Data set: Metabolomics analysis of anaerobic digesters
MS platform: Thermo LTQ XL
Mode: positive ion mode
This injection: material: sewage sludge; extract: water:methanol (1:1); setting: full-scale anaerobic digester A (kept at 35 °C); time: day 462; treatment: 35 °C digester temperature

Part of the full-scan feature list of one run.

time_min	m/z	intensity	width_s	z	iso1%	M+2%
17.67	109.076	8.1e3	9	-	-	-
17.67	195.122	8.1e3	7	-	-	-
17.69	286.118	2.9e4	17	-	-	-
17.69	98.975	1.9e4	12	-	-	-
17.69	105.042	1.4e4	21	-	-	-
17.69	181.979	1.1e4	13	-	-	-
17.69	199.180	9.4e3	33	-	-	-
17.69	165.050	7.7e3	23	-	-	-
17.70	180.994	7.9e3	13	-	-	-
17.72	199.038	1.3e5	44	-	-	-
17.72	546.399	1.9e4	14	-	-	-
17.72	167.110	1.3e4	8	-	-	-
17.72	480.279	9.7e3	35	-	-	-
17.73	165.109	2.0e5	14	-	-	-
17.73	200.019	2.8e4	18	-	-	-
17.73	286.108	1.8e4	14	-	-	-
17.73	204.141	1.2e4	22	-	-	-
17.73	459.350	1.0e4	29	-	-	-
17.73	273.167	9.6e3	13	-	-	-
17.73	207.159	8.3e3	54	-	-	-
17.73	411.321	7.8e3	13	-	-	-
17.75	268.097	2.3e4	4	-	-	-
17.76	200.019	3.3e4	4	-	-	-
17.76	268.102	1.2e4	12	-	-	-
17.76	277.104	1.1e4	16	-	-	-
17.76	177.006	8.8e3	43	-	-	-
17.76	223.005	8.7e3	19	-	-	-
17.78	243.287	1.1e4	53	-	-	-
17.78	193.143	9.6e3	26	-	-	-
17.79	181.028	4.1e5	6	-	-	-
17.79	158.996	1.6e5	21	-	-	-
17.79	98.975	1.9e4	8	-	-	-
17.79	114.091	1.8e4	21	-	-	-
17.81	164.099	1.2e4	10	-	-	-
17.82	77.071	1.8e4	39	-	-	-
17.82	164.119	1.4e4	22	-	-	-
17.82	158.986	1.3e4	5	-	-	-
17.82	60.057	7.8e3	9	-	-	-
17.84	164.099	1.1e4	6	-	-	-
17.85	59.060	2.9e4	11	-	-	-
17.88	81.987	4.0e4	21	-	-	-
17.88	268.103	1.3e4	4	-	-	-
17.90	146.099	1.4e4	18	-	-	-
17.90	199.001	7.8e3	24	-	-	-
17.91	181.028	3.9e5	26	-	-	-
17.91	82.970	1.2e4	114	-	-	-
17.91	153.090	9.1e3	16	-	-	-
17.91	139.990	8.7e3	13	-	-	-
17.91	163.132	8.1e3	25	-	-	-
17.93	158.996	2.1e5	21	-	-	-
17.93	104.992	2.2e4	7	-	-	-
17.93	151.096	1.6e4	9	-	-	-
17.93	83.060	1.5e4	12	-	-	-
17.93	286.105	1.2e4	15	-	-	-
17.93	306.263	1.2e4	28	-	-	-
17.93	90.526	1.1e4	5	-	-	-
17.93	139.991	1.1e4	27	-	-	-
17.93	166.112	8.6e3	23	-	-	-
17.93	197.955	8.0e3	12	-	-	-
17.94	185.021	9.3e3	16	-	-	-
17.94	241.528	8.9e3	15	-	-	-
17.94	358.367	8.7e3	25	-	-	-
17.96	87.091	1.6e4	20	-	-	-
17.96	131.162	1.0e4	40	-	-	-
17.96	411.321	8.3e3	5	-	-	-
17.97	96.921	1.1e4	21	-	-	-
18.00	200.027	2.2e4	23	-	-	-
18.02	165.109	2.2e5	5	-	-	-
18.02	168.122	1.1e4	10	-	-	-
18.03	370.295	1.5e4	25	-	-	-
18.03	208.990	1.1e4	68	-	-	-
18.05	98.975	1.7e4	4	-	-	-
18.05	414.953	1.5e4	23	-	-	-
18.05	150.094	1.0e4	16	-	-	-
18.06	130.158	8.0e4	6	-	-	-
18.06	146.094	2.1e4	11	-	-	-
18.06	288.118	1.3e4	14	-	-	-
18.06	114.892	1.2e4	36	-	-	-
18.06	158.986	1.1e4	26	-	-	-
18.06	286.104	9.9e3	11	-	-	-
18.08	166.114	1.5e4	22	-	-	-
18.08	105.042	1.4e4	15	-	-	-
18.08	104.992	1.3e4	11	-	-	-
18.08	219.036	9.9e3	13	-	-	-
18.08	124.086	9.1e3	19	-	-	-
18.09	118.086	1.6e4	7	-	-	-
18.09	590.426	1.2e4	6	-	-	-
18.11	223.005	1.0e4	24	-	-	-
18.11	194.693	8.6e3	28	-	-	-
18.12	167.110	8.8e3	26	-	-	-
18.12	153.089	8.4e3	10	-	-	-
18.15	164.114	5.4e4	6	-	-	-
18.15	479.278	2.1e4	6	-	-	-
18.15	200.018	1.7e4	11	-	-	-
18.15	288.116	1.4e4	30	-	-	-
18.15	411.321	1.0e4	13	-	-	-
18.16	243.287	1.2e4	8	-	-	-
18.16	464.306	1.1e4	12	-	-	-
18.18	286.118	3.1e4	9	-	-	-
18.18	198.950	1.6e4	6	-	-	-
18.18	197.955	8.6e3	5	-	-	-
18.18	289.112	7.7e3	7	-	-	-
18.18	261.130	7.6e3	18	-	-	-
18.19	286.108	1.6e4	14	-	-	-
18.22	158.012	8.9e4	61	-	-	-
18.22	255.989	9.9e3	8	-	-	-
18.22	298.994	7.9e3	20	-	-	-
18.24	164.117	2.0e4	4	-	-	-
18.25	114.091	1.6e4	54	-	-	-
18.27	117.113	1.7e4	25	-	-	-
18.27	98.975	1.4e4	16	-	-	-
18.27	166.113	1.4e4	41	-	-	-
18.27	267.171	1.0e4	30	-	-	-
18.27	165.050	8.3e3	18	-	-	-
18.28	96.921	1.1e4	7	-	-	-
18.30	326.068	1.4e4	29	-	-	-
18.30	105.042	1.4e4	14	-	-	-
18.31	200.026	1.6e4	5	-	-	-
18.31	146.099	9.7e3	7	-	-	-
18.33	181.028	3.5e5	4	-	-	-
18.33	165.109	2.1e5	26	-	-	-
18.33	286.119	2.1e4	8	-	-	-
18.33	241.528	1.3e4	14	-	-	-
18.33	420.280	9.4e3	20	-	-	-
18.33	104.107	8.5e3	11	-	-	-
18.34	202.027	8.4e3	14	-	-	-
18.36	199.038	1.1e5	97	1	6	-
18.36	114.091	1.5e4	5	-	-	-
18.36	377.006	1.0e4	40	-	-	-
18.36	524.304	8.2e3	27	-	-	-
18.37	158.996	1.3e5	34	-	-	-
18.37	287.116	1.0e5	48	-	-	-
18.37	81.987	3.7e4	31	-	-	-
18.37	218.996	1.6e4	13	-	-	-
18.37	220.020	1.6e4	13	-	-	-
18.37	358.367	9.8e3	7	-	-	-
18.37	81.520	8.5e3	9	-	-	-
18.37	255.989	7.8e3	6	-	-	-
18.39	118.086	3.1e4	29	-	-	-
18.40	325.072	1.9e4	27	-	-	-
18.40	200.027	1.5e4	7	-	-	-
18.40	158.984	1.2e4	23	-	-	-
18.40	611.354	1.0e4	6	-	-	-
18.42	96.921	1.2e4	14	-	-	-
18.43	146.093	1.8e4	6	-	-	-
18.43	165.115	1.4e4	20	-	-	-
18.43	206.991	1.3e4	49	-	-	-
18.43	306.263	1.1e4	18	-	-	-
18.43	330.336	1.0e4	15	-	-	-
18.45	200.020	2.7e4	15	-	-	-
18.46	183.047	1.7e4	6	-	-	-
18.46	262.981	8.8e3	11	-	-	-
18.46	194.694	8.5e3	6	-	-	-
18.48	287.116	9.5e4	15	-	-	-
18.48	77.071	1.9e4	27	-	-	-
18.48	98.975	1.8e4	12	-	-	-
18.48	141.005	1.5e4	13	-	-	-
18.48	223.005	1.0e4	7	-	-	-
18.48	459.350	1.0e4	25	-	-	-
18.48	60.057	1.0e4	33	-	-	-
18.48	139.989	9.5e3	13	-	-	-
18.48	166.116	9.0e3	12	-	-	-
18.49	286.106	1.5e4	28	-	-	-
18.49	158.985	1.3e4	12	-	-	-
18.49	199.180	1.1e4	21	-	-	-
18.51	268.097	1.5e4	17	-	-	-
18.51	406.202	9.0e3	26	-	-	-
18.51	398.002	7.6e3	19	-	-	-
18.52	286.119	2.5e4	10	-	-	-
18.52	83.060	1.4e4	17	-	-	-
18.52	104.992	1.1e4	22	-	-	-
18.52	255.989	9.5e3	5	-	-	-
18.54	503.376	8.3e3	6	-	-	-
18.54	168.122	7.9e3	15	-	-	-
18.55	140.001	3.6e5	26	-	-	-
18.57	130.158	9.9e4	148	-	-	-
18.57	117.113	1.2e4	6	-	-	-
18.57	302.305	1.1e4	30	-	-	-
18.58	200.026	2.5e4	11	-	-	-
18.58	112.896	1.8e4	17	-	-	-
18.58	524.305	9.9e3	12	-	-	-
18.58	153.090	9.3e3	11	-	-	-
18.60	326.066	2.0e4	32	-	-	-
18.60	378.321	1.1e4	12	-	-	-
18.60	325.069	8.9e3	8	-	-	-
18.61	181.028	3.3e5	7	-	-	-
18.61	166.114	1.4e4	42	-	-	-
18.61	150.094	1.2e4	8	-	-	-
18.61	193.142	8.7e3	7	-	-	-
18.61	309.097	8.6e3	8	-	-	-
18.61	143.994	7.8e3	10	-	-	-
18.63	199.001	9.7e3	9	-	-	-
18.64	118.086	2.3e4	14	-	-	-
18.66	140.001	3.4e5	11	-	-	-
18.66	164.106	5.0e4	5	-	-	-
18.66	112.895	2.9e4	21	-	-	-
18.66	164.121	1.2e4	25	-	-	-
18.67	220.020	1.2e4	14	-	-	-
18.69	164.140	1.4e4	28	-	-	-
18.69	109.076	7.8e3	20	-	-	-
18.70	325.072	2.0e4	25	-	-	-
18.70	288.117	1.0e4	19	-	-	-
18.72	590.424	7.8e3	6	-	-	-
18.73	146.094	1.3e4	7	-	-	-
18.73	158.984	1.2e4	30	-	-	-
18.75	503.376	9.7e3	10	-	-	-
18.75	212.086	7.7e3	8	-	-	-
18.76	59.073	7.8e3	30	-	-	-
18.79	101.071	6.0e4	127	-	-	-
18.79	166.116	9.3e3	13	-	-	-
18.81	181.028	3.7e5	30	-	-	-
18.81	165.109	2.4e5	30	-	-	-
18.81	287.116	9.7e4	10	1	11	-
18.81	193.143	8.1e3	18	-	-	-
18.81	146.099	7.9e3	20	-	-	-
18.81	131.162	7.6e3	13	-	-	-
18.82	398.001	8.2e3	7	-	-	-
18.84	77.071	1.6e4	29	-	-	-
18.84	96.921	1.4e4	13	-	-	-
18.84	316.001	1.2e4	43	-	-	-
18.85	114.091	1.7e4	19	-	-	-
18.85	207.159	1.2e4	22	-	-	-
18.87	287.116	1.0e5	4	1	10	-
18.87	164.124	9.3e3	5	-	-	-
18.89	98.975	1.6e4	19	-	-	-
18.89	167.110	9.4e3	46	-	-	-
18.91	200.026	2.3e4	19	-	-	-
18.92	87.091	8.8e3	26	-	-	-
18.94	104.992	1.3e4	29	-	-	-
18.94	243.287	1.2e4	22	-	-	-
18.95	199.180	9.6e3	17	-	-	-
18.95	81.044	8.3e3	6	-	-	-
18.98	146.093	1.8e4	8	-	-	-
18.98	256.938	8.0e3	12	-	-	-
19.00	118.086	1.5e4	9	-	-	-
19.01	256.951	1.2e4	7	-	-	-
19.03	464.305	7.6e3	4	-	-	-
19.04	287.116	1.0e5	14	1	16	10
19.04	268.097	2.1e4	11	-	-	-
19.06	243.287	1.1e4	7	-	-	-
19.06	503.375	9.2e3	4	-	-	-
19.07	140.001	3.9e5	9	-	-	-
19.07	165.109	2.4e5	20	-	-	-
19.07	158.996	1.5e5	4	-	-	-
19.07	114.091	1.5e4	28	-	-	-
19.07	114.892	8.8e3	29	-	-	-
19.07	164.097	8.7e3	10	-	-	-
19.07	69.044	7.8e3	11	-	-	-
19.09	202.027	9.4e3	9	-	-	-
19.09	164.122	7.9e3	10	-	-	-
19.10	193.143	9.2e3	5	-	-	-
19.10	65.019	8.4e3	28	-	-	-
19.12	200.018	1.5e4	21	-	-	-
19.13	200.019	1.5e4	23	-	-	-
19.13	124.086	1.0e4	43	-	-	-
19.13	131.162	9.5e3	36	-	-	-
19.15	287.116	1.0e5	4	-	-	-
19.15	325.069	8.7e3	6	-	-	-
19.16	181.028	3.4e5	6	-	-	-
19.16	158.996	8.2e4	4	-	-	-
19.16	384.082	2.3e4	23	-	-	-
19.16	61.047	1.3e4	7	-	-	-
19.16	164.120	9.7e3	7	-	-	-
19.18	77.071	2.0e4	19	-	-	-
19.19	112.896	1.5e4	7	-	-	-
19.19	358.367	8.2e3	29	-	-	-
19.21	120.966	3.4e4	31	-	-	-
19.21	166.113	1.4e4	10	-	-	-
19.21	302.305	9.6e3	67	-	-	-
19.21	213.934	7.7e3	18	-	-	-
19.24	140.001	2.8e5	4	-	-	-
19.24	146.099	9.7e3	20	-	-	-
19.24	503.376	8.7e3	19	-	-	-
19.27	96.921	1.1e4	25	-	-	-
19.28	178.125	3.0e4	47	-	-	-
19.28	82.970	1.4e4	127	-	-	-
19.28	158.985	1.2e4	30	-	-	-
19.28	611.354	1.1e4	21	-	-	-
19.28	277.104	7.6e3	8	-	-	-
19.30	330.336	1.0e4	54	-	-	-
19.31	146.093	2.3e4	5	-	-	-
19.31	286.107	1.7e4	23	-	-	-
19.31	193.143	1.1e4	17	-	-	-
19.31	60.045	1.1e4	16	-	-	-
19.33	164.120	1.3e4	16	-	-	-
19.33	184.045	9.5e3	23	-	-	-
19.34	378.320	8.2e3	15	-	-	-
19.36	140.001	2.9e5	11	-	-	-
19.37	81.987	3.5e4	8	-	-	-
19.37	288.117	1.2e4	31	-	-	-
19.37	206.991	1.2e4	14	-	-	-
19.37	406.202	1.0e4	30	-	-	-
19.39	104.992	1.4e4	23	-	-	-
19.39	286.108	1.2e4	7	-	-	-
19.39	87.091	9.2e3	25	-	-	-
19.40	165.109	2.3e5	9	-	-	-
19.40	261.130	8.7e3	17	-	-	-
19.42	183.047	2.1e4	16	-	-	-
19.45	158.996	8.7e4	33	-	-	-
19.46	326.068	1.2e4	4	-	-	-
19.46	114.892	1.0e4	16	-	-	-
19.46	524.305	8.8e3	33	-	-	-
19.46	164.126	7.7e3	8	-	-	-
19.48	60.063	3.1e4	79	-	-	-
19.48	325.073	2.1e4	40	-	-	-
19.48	105.042	1.8e4	19	-	-	-
19.48	289.112	1.1e4	16	-	-	-
19.48	195.122	9.7e3	7	-	-	-
19.48	61.047	8.9e3	39	-	-	-
19.48	256.939	7.9e3	11	-	-	-
19.52	181.028	3.0e5	65	-	-	-
19.54	64.015	4.0e5	4	-	-	-
19.54	165.109	2.4e5	13	-	-	-
19.54	326.066	1.6e4	16	-	-	-
19.54	243.287	1.0e4	24	-	-	-
19.54	213.934	9.9e3	16	-	-	-
19.54	306.263	9.8e3	20	-	-	-
19.55	77.071	1.6e4	20	-	-	-
19.55	166.116	9.3e3	9	-	-	-
19.55	309.099	9.2e3	9	-	-	-
19.57	98.975	1.3e4	22	-	-	-
19.58	80.993	1.1e4	18	-	-	-
19.60	164.120	1.1e4	17	-	-	-
19.61	81.987	2.5e4	18	-	-	-
19.61	200.026	1.8e4	13	-	-	-
19.61	104.992	1.3e4	12	-	-	-
19.66	60.057	1.1e4	13	-	-	-
19.67	65.018	8.7e3	5	-	-	-
19.69	124.095	1.5e4	6	-	-	-
19.69	96.921	1.2e4	11	-	-	-
19.69	267.171	7.8e3	13	-	-	-
19.70	364.091	2.1e4	44	-	-	-
19.70	411.321	1.2e4	41	-	-	-
19.70	168.122	1.0e4	14	-	-	-
19.70	146.099	8.8e3	25	-	-	-
19.70	503.376	8.5e3	7	-	-	-
19.70	316.001	7.8e3	19	-	-	-
19.72	124.086	1.1e4	13	-	-	-
19.73	81.987	3.0e4	37	-	-	-
19.75	268.103	1.7e4	16	-	-	-
19.75	150.094	1.3e4	11	-	-	-
19.75	325.069	8.6e3	12	-	-	-
19.76	165.109	2.5e5	7	1	8	-
19.76	166.106	1.5e5	25	-	-	-
19.76	120.966	3.7e4	53	-	-	-
19.76	155.154	1.1e4	37	-	-	-
19.76	406.202	9.8e3	14	-	-	-
19.76	330.336	9.6e3	63	-	-	-
19.76	590.426	9.1e3	21	-	-	-
19.76	391.224	8.5e3	6	-	-	-
19.78	77.071	1.6e4	12	-	-	-
19.78	455.347	1.2e4	13	-	-	-
19.79	326.067	1.1e4	19	-	-	-
19.79	207.158	8.6e3	18	-	-	-
19.79	459.351	7.9e3	5	-	-	-
19.81	64.015	3.5e5	16	-	-	-
19.81	141.005	7.9e3	6	-	-	-
19.82	165.109	2.7e5	9	-	-	-
19.84	163.132	8.7e3	11	-	-	-
19.85	64.015	3.7e5	5	-	-	-
19.85	158.996	6.7e4	31	-	-	-
19.85	192.141	5.5e4	72	-	-	-
19.85	199.180	1.0e4	33	-	-	-
19.85	79.990	8.8e3	10	-	-	-
19.90	288.116	1.5e4	23	-	-	-
19.90	164.140	1.4e4	13	-	-	-
19.90	105.042	1.0e4	14	-	-	-
19.90	66.149	9.2e3	9	-	-	-
19.90	158.985	8.7e3	28	-	-	-
19.91	289.113	8.6e3	18	-	-	-
19.93	167.110	8.5e3	35	-	-	-
19.99	246.206	2.8e4	9	-	-	-
19.99	112.895	2.4e4	35	-	-	-
20.00	164.114	4.0e4	6	-	-	-
20.00	83.060	9.3e3	46	-	-	-
20.00	114.091	9.1e3	9	-	-	-
20.02	480.280	7.7e3	13	-	-	-
20.03	165.109	2.4e5	17	1	6	-
20.03	268.097	2.3e4	31	-	-	-
20.03	164.140	1.7e4	16	-	-	-
20.03	326.067	1.3e4	14	-	-	-
20.03	96.921	1.2e4	13	-	-	-
20.05	146.093	1.8e4	29	-	-	-
20.05	286.108	1.5e4	11	-	-	-
20.05	80.993	1.2e4	22	-	-	-
20.05	306.263	1.0e4	37	-	-	-
20.05	213.934	9.2e3	7	-	-	-
20.06	77.071	1.2e4	12	-	-	-
20.06	104.107	9.4e3	30	-	-	-
20.07	200.026	1.4e4	27	-	-	-
20.07	503.376	9.1e3	14	-	-	-
20.07	200.018	9.0e3	10	-	-	-
20.07	378.321	8.6e3	18	-	-	-
20.09	201.026	3.8e4	32	-	-	-
20.10	168.122	8.2e3	21	-	-	-
20.12	155.153	1.1e4	7	-	-	-
20.12	105.042	8.0e3	4	-	-	-
20.12	59.047	7.6e3	144	-	-	-
20.15	164.116	2.7e4	4	-	-	-
20.15	164.095	9.0e3	10	-	-	-
